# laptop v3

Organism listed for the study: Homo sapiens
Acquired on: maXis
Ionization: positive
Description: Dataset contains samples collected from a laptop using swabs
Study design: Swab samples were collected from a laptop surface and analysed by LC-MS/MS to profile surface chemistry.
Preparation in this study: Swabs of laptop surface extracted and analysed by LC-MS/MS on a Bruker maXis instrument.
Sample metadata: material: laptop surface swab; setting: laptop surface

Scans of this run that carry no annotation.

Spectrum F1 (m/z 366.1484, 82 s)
strong (>30%): 276.024 223.094 183.101 182.950
medium (5-30%): 330.868 191.009 169.039 165.088 122.060 95.062

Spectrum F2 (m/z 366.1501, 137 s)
strong (>30%): 311.122 285.117 283.159 251.118 240.041 237.123 229.063 202.078 195.063 160.832

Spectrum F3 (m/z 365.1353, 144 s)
strong (>30%): 365.136 303.141 167.072
medium (5-30%): 304.148 247.041 223.096 217.036 209.080 182.010 180.182

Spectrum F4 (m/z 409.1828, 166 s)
strong (>30%): 409.183
medium (5-30%): 407.194 321.177 279.171 278.159 240.097 220.102 198.061 197.083 184.076

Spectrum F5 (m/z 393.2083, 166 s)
strong (>30%): 393.210
medium (5-30%): 223.136 210.076 209.080 199.087 177.056 174.079 135.119 117.068 94.066

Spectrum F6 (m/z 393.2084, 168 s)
strong (>30%): 393.208
medium (5-30%): 391.198 210.109 207.101 188.071 151.039 148.048 125.097 122.071 48.910

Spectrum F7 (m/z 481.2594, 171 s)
strong (>30%): 481.258 295.110 284.159 281.140 137.060
medium (5-30%): 283.152 251.061 181.045 128.071 94.118

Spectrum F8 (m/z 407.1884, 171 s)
strong (>30%): 407.185 349.182
medium (5-30%): 307.157 278.160 265.112 242.096 217.088 209.117 197.052 124.039

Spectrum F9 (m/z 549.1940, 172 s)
strong (>30%): 549.189 283.151 123.044
medium (5-30%): 387.134 365.135 321.138 307.119 293.099 291.075 189.053

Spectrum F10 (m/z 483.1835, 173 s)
strong (>30%): 483.182 481.260 137.060
medium (5-30%): 295.148 283.160 281.134 265.143 194.065 175.075 122.034

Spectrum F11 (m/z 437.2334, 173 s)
strong (>30%): 437.234
medium (5-30%): 303.096 253.105 251.125 233.084 221.075 209.077 163.041 143.053 139.038

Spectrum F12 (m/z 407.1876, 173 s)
strong (>30%): 407.184 349.187 278.158 223.096 221.077 209.076 124.041
medium (5-30%): 405.185 348.179 299.082

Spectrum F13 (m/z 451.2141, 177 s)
strong (>30%): 451.215 393.210
medium (5-30%): 394.210 391.120 339.147 281.133 265.138 253.134 123.047 95.050

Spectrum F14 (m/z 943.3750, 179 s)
strong (>30%): 484.189 483.184 249.104
medium (5-30%): 605.218 569.196 286.088 250.110 205.046 181.045 167.031

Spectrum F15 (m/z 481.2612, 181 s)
strong (>30%): 481.262 297.116 137.059
medium (5-30%): 267.158 265.093 237.088 221.061 194.074 151.042 122.036

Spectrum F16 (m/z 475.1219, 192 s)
strong (>30%): 279.137 181.051
medium (5-30%): 475.121 297.153 267.157 251.127 236.077 215.097 211.078 153.068

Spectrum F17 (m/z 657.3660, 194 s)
strong (>30%): 657.366
medium (5-30%): 655.337 371.131 181.049 176.105 151.036
weak (<5%): 413.939 409.143 163.074 137.060

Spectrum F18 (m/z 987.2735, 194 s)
strong (>30%): 506.139 505.131
medium (5-30%): 507.138 417.241 398.177 325.093 243.103 181.049 168.110 167.064

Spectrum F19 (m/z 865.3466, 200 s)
strong (>30%): 604.208 603.205 285.131
medium (5-30%): 605.210 441.150 286.135
weak (<5%): 440.144 217.086 205.085 185.043

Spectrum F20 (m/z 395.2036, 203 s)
strong (>30%): 395.202 167.072
medium (5-30%): 393.188 375.187 351.201 351.175 270.118 229.078 139.042 122.063

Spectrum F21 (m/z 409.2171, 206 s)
strong (>30%): 409.217 407.202 167.068
medium (5-30%): 391.204 225.145 224.090 223.131 223.089 211.093 164.147

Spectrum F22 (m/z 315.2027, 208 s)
strong (>30%): 107.049 105.069
medium (5-30%): 195.092 168.135 149.061 133.066 132.053 115.050 109.062 108.051

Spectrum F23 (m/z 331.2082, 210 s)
strong (>30%): 331.210
medium (5-30%): 329.193 239.071 211.075 196.088 171.119 163.112 158.096 141.074 121.065

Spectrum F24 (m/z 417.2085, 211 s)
strong (>30%): 417.212 181.052 167.069 145.066
medium (5-30%): 271.153 233.111 202.058 173.061 153.054 117.069

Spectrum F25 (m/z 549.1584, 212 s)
strong (>30%): 549.162
medium (5-30%): 547.260 367.206 366.142 365.147 365.141 365.082 267.158 251.128 137.062

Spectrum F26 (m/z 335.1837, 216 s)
strong (>30%): 335.182
medium (5-30%): 183.049 167.068 161.105 151.040 150.087 142.081 132.038 119.086 93.077

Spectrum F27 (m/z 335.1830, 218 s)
strong (>30%): 335.182
medium (5-30%): 275.165 229.074 183.038 181.052 175.075 169.107 167.073 144.084 121.911

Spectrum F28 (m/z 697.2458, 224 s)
strong (>30%): 697.246 695.396 695.229 359.110 335.181 323.146 194.121 184.070 181.048 177.088

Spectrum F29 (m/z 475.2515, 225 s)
strong (>30%): 475.249
medium (5-30%): 473.283 329.193 267.221 267.179 249.145 163.054 163.036 128.060 107.051

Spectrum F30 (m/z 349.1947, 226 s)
strong (>30%): 349.195 347.186 147.046
medium (5-30%): 289.187 199.079 173.065 161.097 145.064 123.088 105.079

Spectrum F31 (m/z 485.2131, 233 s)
strong (>30%): 485.213
medium (5-30%): 392.204 303.120 299.156 225.208 219.064 161.097 151.032 137.052 109.069

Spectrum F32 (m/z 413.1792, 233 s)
strong (>30%): 413.174 209.119 167.101 167.067 153.092 129.074
medium (5-30%): 233.134 191.151 181.090 117.100

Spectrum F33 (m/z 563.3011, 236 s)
strong (>30%): 563.304 335.185
medium (5-30%): 561.310 561.267 547.284 365.142 321.169 283.155 227.072 175.077

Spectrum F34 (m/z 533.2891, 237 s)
strong (>30%): 533.290
medium (5-30%): 531.306 518.248 517.272 463.257 417.209 355.120 282.086 249.149 120.056

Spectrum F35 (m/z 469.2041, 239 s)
strong (>30%): 469.204 467.263 251.123
medium (5-30%): 467.219 409.223 285.129 203.079 175.120 121.063 103.054

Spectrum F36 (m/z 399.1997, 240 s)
strong (>30%): 399.194 137.059
medium (5-30%): 397.216 221.153 194.060 169.083 162.062 161.133 128.086 101.065

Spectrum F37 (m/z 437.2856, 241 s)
strong (>30%): 437.286 435.238
medium (5-30%): 377.222 363.207 261.135 255.208 218.085 217.081 109.103 95.083

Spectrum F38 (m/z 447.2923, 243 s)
strong (>30%): 447.291
medium (5-30%): 445.237 405.229 385.200 335.171 267.159 251.161 249.109 195.114 165.089

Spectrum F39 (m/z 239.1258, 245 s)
strong (>30%): 163.078 105.035
medium (5-30%): 219.151 167.034 149.021 146.110 119.050 107.037 92.029 69.074

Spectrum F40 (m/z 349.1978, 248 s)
strong (>30%): 349.200
medium (5-30%): 248.107 190.102 177.106 154.078 149.095 144.093 131.099 104.072 103.060

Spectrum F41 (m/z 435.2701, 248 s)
strong (>30%): 435.271
medium (5-30%): 433.248 433.228 417.262 377.232 335.180 319.147 317.175 181.049 123.046

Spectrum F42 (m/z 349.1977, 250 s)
strong (>30%): 349.198
medium (5-30%): 347.181 287.974 235.133 179.117 163.069 157.101 135.048 131.074 116.070

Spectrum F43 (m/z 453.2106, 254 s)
strong (>30%): 453.211 451.268
medium (5-30%): 449.140 295.087 147.044 126.054 122.098 111.090 105.034 97.064

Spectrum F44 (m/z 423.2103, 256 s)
strong (>30%): 423.210
medium (5-30%): 421.255 421.222 351.186 312.034 261.110 237.107 205.051 100.935 68.925

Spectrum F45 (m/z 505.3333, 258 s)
strong (>30%): 505.334 267.158
medium (5-30%): 503.298 488.276 333.198 265.152 261.113 233.122 177.128 151.035

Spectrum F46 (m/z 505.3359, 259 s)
strong (>30%): 505.335
medium (5-30%): 503.302 503.255 289.148 267.156 265.139 259.093 249.152 157.103 137.057

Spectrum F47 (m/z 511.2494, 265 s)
strong (>30%): 511.248
medium (5-30%): 509.309 509.266 509.227 467.256 267.118 259.087 163.108 125.096 109.097

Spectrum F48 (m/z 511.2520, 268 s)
strong (>30%): 511.253
medium (5-30%): 509.322 509.227 267.117 255.170 165.093 161.093 157.097 149.098 107.086

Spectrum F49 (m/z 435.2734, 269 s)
strong (>30%): 435.271
medium (5-30%): 433.254 415.255
weak (<5%): 417.265 335.186 245.140 231.096 227.129 137.067 99.041

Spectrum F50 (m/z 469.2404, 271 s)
strong (>30%): 469.242
medium (5-30%): 466.275 267.121 261.102 225.112 211.097 189.090 161.934 149.099 121.101

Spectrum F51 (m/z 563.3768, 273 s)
strong (>30%): 563.370 561.336
medium (5-30%): 561.253 505.315 447.269 323.181 293.133 291.169 265.136 177.094

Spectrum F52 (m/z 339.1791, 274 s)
strong (>30%): 339.175
medium (5-30%): 289.150 281.208 240.232 227.101 176.087 169.049 158.123 155.069 154.938

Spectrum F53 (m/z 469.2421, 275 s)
strong (>30%): 469.240
medium (5-30%): 467.262 261.115 209.158 167.137 164.115 156.094 155.164 147.102 133.024

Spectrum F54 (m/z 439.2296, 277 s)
strong (>30%): 439.232
medium (5-30%): 437.244 436.287 436.274 267.120 253.135 251.122 233.158 229.146 99.038

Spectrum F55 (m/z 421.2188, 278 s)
strong (>30%): 419.237
medium (5-30%): 375.246 363.210 345.153 307.153 233.117 168.073 151.115 149.076 147.092

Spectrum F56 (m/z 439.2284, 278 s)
strong (>30%): 439.226
medium (5-30%): 437.217 436.276 283.111 267.120 175.103 171.103 155.084 133.104 117.067

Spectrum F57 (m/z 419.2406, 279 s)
strong (>30%): 419.239
medium (5-30%): 417.260 417.217 393.859 303.165 227.127 171.102 111.079 107.061 105.042

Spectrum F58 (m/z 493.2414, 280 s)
strong (>30%): 493.242 249.107
medium (5-30%): 491.303 491.255 475.319 306.147 305.142 250.114 167.070 125.099

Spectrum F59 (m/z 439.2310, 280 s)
strong (>30%): 439.230
medium (5-30%): 437.279 437.239 436.265 391.204 211.118 155.083 154.149 151.036 105.066

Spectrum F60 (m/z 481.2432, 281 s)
strong (>30%): 481.241
medium (5-30%): 479.339 479.261 322.173 277.171 261.147 212.026 157.100 128.059 117.072

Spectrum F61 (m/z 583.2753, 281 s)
strong (>30%): 583.275 395.166
medium (5-30%): 581.361 581.348 580.348 381.226 309.158 211.091 193.122 95.083

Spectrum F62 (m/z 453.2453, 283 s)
strong (>30%): 453.245
medium (5-30%): 451.267 383.227 383.197 351.203 283.110 267.097 205.122 185.099 175.113

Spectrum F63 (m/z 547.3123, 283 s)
strong (>30%): 545.347 545.318 407.164 387.214 307.190 227.126 153.092 125.096 111.080 97.102

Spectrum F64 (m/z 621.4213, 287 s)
strong (>30%): 621.415 619.373
medium (5-30%): 365.135 337.203 335.221 333.202 307.182 279.158 227.124 139.073

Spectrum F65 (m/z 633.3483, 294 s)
strong (>30%): 445.240 399.234 397.226 228.133 227.126 209.118 171.101 125.096 107.083
medium (5-30%): 245.137

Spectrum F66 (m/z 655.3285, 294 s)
strong (>30%): 655.332 653.383 653.332 467.227
medium (5-30%): 437.214 421.231 417.231 353.189 231.116 227.128

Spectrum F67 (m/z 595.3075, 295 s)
strong (>30%): 595.310 593.379 593.324 592.376 435.204 407.202 365.134 351.212 209.078 125.094

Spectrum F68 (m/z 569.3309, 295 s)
strong (>30%): 569.328 567.353 567.309 409.219 171.098
medium (5-30%): 567.294 369.229 211.097 183.098 125.095

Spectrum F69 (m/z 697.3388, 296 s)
strong (>30%): 697.344 695.356
medium (5-30%): 381.195 367.202 353.228 349.185 339.216 283.115 139.076 119.088

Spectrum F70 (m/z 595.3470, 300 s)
strong (>30%): 595.345 437.213 409.221
medium (5-30%): 593.326 439.228 410.221 351.216 304.122 211.093 125.094

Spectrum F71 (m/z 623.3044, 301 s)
strong (>30%): 623.306 437.217 435.198 209.081
medium (5-30%): 621.393 621.315 620.295 436.197 336.218 211.098

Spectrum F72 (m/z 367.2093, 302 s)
strong (>30%): 367.210 268.263
medium (5-30%): 365.218 365.192 211.209 193.086 175.177 162.057 141.082 50.000

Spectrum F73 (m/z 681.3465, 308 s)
strong (>30%): 681.347 493.239
medium (5-30%): 679.467 679.382 437.208 335.217 267.116 227.127 211.092 125.096

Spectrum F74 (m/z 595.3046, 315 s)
strong (>30%): 593.333 575.317 407.228 405.220 365.134 337.126 335.210 281.133 280.158 249.104

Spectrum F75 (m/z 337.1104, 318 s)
strong (>30%): 215.027 197.014 194.085 179.000 165.993 160.992 149.055 121.999 106.037 105.036

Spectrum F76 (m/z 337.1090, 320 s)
strong (>30%): 246.204 236.000 220.146 184.116 160.988 147.986 129.063 106.037 105.033 97.060

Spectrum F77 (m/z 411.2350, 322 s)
strong (>30%): 411.236
medium (5-30%): 366.205 256.280 221.088 221.026 200.053 193.089 162.115 147.116 133.108

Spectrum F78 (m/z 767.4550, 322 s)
strong (>30%): 767.454
medium (5-30%): 765.450 765.411 764.423 579.349 411.249 227.124 211.091 171.102 125.097

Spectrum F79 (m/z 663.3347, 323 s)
strong (>30%): 663.338 475.231 249.109
medium (5-30%): 661.406 661.361 476.228 437.213 419.236 345.166 193.092

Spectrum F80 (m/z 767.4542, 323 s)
strong (>30%): 767.451 765.436 453.276 411.236 353.223
medium (5-30%): 764.419 437.214 381.215 181.113 125.095

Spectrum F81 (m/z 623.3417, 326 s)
strong (>30%): 623.341 621.414 621.374 437.210 435.237
medium (5-30%): 621.322 337.103 310.210 187.157 105.068

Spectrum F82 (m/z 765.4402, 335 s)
strong (>30%): 765.434
medium (5-30%): 763.435 477.241 455.330 415.233 227.132 211.100 155.104 153.087 105.072

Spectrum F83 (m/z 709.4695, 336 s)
strong (>30%): 709.471
medium (5-30%): 707.450 706.369 365.136 291.159 269.132 205.162 143.088 135.114 125.095

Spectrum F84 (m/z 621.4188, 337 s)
strong (>30%): 621.415
medium (5-30%): 619.351 618.375 434.225 385.237 355.193 349.189 281.177 161.087 149.095

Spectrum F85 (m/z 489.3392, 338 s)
strong (>30%): 489.340
medium (5-30%): 487.298
weak (<5%): 487.339 471.280 427.217 332.932 330.193 266.140 171.103 109.069

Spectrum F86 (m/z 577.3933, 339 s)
strong (>30%): 577.389 293.207
medium (5-30%): 575.369 575.330 308.096 307.091 291.190 233.161 163.074 147.110

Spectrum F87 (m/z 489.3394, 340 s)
strong (>30%): 489.339
medium (5-30%): 470.265 333.210
weak (<5%): 307.195 294.210 261.107 253.218 205.210 183.097 105.068

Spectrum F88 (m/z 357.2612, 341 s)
strong (>30%): 357.259
medium (5-30%): 355.155 296.300 202.083 190.092 186.183 184.075 141.073 107.047 92.050

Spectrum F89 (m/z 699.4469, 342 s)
strong (>30%): 699.446
medium (5-30%): 697.430 696.387 681.448 525.293 511.340 365.139 355.152 163.074 107.093

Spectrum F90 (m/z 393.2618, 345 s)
strong (>30%): 393.262
medium (5-30%): 391.237 333.240 312.663 237.177 237.094 211.068 149.067 125.097 119.091

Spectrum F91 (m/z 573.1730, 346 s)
strong (>30%): 573.172
medium (5-30%): 381.094 291.184 233.081
weak (<5%): 515.347 451.140 385.236 382.087 307.224 305.209

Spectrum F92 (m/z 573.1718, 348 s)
strong (>30%): 573.169
medium (5-30%): 461.270 385.229 365.139 333.204 305.147 291.193 261.105 163.111 145.101

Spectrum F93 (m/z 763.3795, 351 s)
strong (>30%): 421.233
medium (5-30%): 422.235 365.136 321.144 221.055 146.982
weak (<5%): 423.237 366.140 322.146 203.046

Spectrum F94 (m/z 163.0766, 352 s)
strong (>30%): 105.033
medium (5-30%): 163.079 145.061 119.058 107.040 106.036 104.056 55.961
weak (<5%): 105.071 45.029

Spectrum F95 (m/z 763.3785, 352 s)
strong (>30%): 421.232
medium (5-30%): 423.270 422.237 366.142 365.136 321.143 221.054 146.981
weak (<5%): 424.275 322.152

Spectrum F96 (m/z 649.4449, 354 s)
strong (>30%): 366.139 365.135
medium (5-30%): 649.453 647.424 647.382
weak (<5%): 367.140 307.148 243.139 227.124 184.076

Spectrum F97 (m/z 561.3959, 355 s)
strong (>30%): 561.396
medium (5-30%): 559.341 365.137 144.095
weak (<5%): 543.340 249.134 192.112 163.106 111.079 109.106

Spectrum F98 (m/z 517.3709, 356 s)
strong (>30%): 517.371 245.140 227.130
medium (5-30%): 515.345 481.348 312.255 311.255 184.070 171.103 97.098

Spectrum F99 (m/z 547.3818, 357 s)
strong (>30%): 547.377 545.351
medium (5-30%): 544.422 431.271 365.133 344.227 335.187 267.113 263.152 250.110

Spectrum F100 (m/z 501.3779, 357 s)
strong (>30%): 499.238 333.204 313.274 246.143 245.139 227.131 213.113 191.157 171.101 107.083
